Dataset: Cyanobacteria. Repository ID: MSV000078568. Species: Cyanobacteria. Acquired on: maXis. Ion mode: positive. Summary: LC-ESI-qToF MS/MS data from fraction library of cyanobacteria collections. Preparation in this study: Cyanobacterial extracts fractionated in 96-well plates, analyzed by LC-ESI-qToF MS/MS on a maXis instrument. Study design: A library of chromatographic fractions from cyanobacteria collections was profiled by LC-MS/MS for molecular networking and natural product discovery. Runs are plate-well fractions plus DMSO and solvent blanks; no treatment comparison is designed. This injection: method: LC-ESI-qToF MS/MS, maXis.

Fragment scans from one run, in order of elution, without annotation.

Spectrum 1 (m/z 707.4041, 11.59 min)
mz,intensity
226.9501,45
241.0989,43
430.9144,65
439.2050,57
453.2895,76
495.2632,100
496.2643,47
551.3311,74
663.4468,43
705.4513,49

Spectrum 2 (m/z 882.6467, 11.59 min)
mz,intensity
226.9485,49
455.3086,43
494.5615,42
707.5027,100
708.5120,40
773.5161,59
774.5170,46
783.6109,51
815.5108,46
826.5399,44

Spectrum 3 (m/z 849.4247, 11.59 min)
mz,intensity
237.1208,33
494.5559,34
545.3059,100
546.3153,43
551.5021,41
709.5166,50
782.5574,41
845.6193,37
846.6081,39
847.6566,36

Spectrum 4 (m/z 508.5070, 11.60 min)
mz,intensity
142.0581,65
287.1510,62
341.2014,63
373.2106,71
432.3877,100
441.2957,93
469.3307,93
475.3152,80
505.3230,87
508.5123,95

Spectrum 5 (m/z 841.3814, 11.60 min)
mz,intensity
226.9490,16
497.3119,13
517.2771,7
566.8879,9
634.8746,10
707.5080,100
708.5146,45
773.5158,66
774.5222,30
839.5656,7

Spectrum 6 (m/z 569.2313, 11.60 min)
mz,intensity
158.9624,40
226.9490,100
252.2862,19
283.3235,27
294.9406,26
311.2938,25
362.9253,32
478.5481,20
566.6223,21
567.6227,24

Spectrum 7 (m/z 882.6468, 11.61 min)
mz,intensity
158.9679,72
226.9501,88
294.9493,74
362.9254,83
494.5643,100
707.5051,84
708.5179,71
755.5829,74
797.6252,68
880.7045,77

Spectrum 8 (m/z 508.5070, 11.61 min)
mz,intensity
215.0686,51
256.2979,53
424.1647,57
441.2972,91
442.3409,59
460.8728,59
469.3297,80
505.4541,54
506.3357,88
506.5583,100

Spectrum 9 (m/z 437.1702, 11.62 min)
mz,intensity
184.8903,47
300.9664,59
346.3107,50
371.1610,66
373.0338,48
377.2035,52
394.4023,54
434.2887,100
434.7658,45
435.2914,88

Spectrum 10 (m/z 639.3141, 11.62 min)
mz,intensity
169.0705,46
227.2076,43
227.9580,48
283.2569,80
301.1828,43
364.0575,42
469.1925,45
569.3149,100
570.3227,60
574.5235,66

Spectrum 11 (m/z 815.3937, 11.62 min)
mz,intensity
151.1288,23
534.2615,35
535.2714,100
536.2720,26
537.2767,24
707.5083,66
812.5665,21
813.4961,21
813.5660,96
813.6602,24

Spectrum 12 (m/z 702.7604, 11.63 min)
mz,intensity
158.9636,20
226.9527,88
238.2189,16
311.2570,51
312.2617,22
430.9127,100
498.9012,28
698.9936,44
699.4953,51
699.9925,19
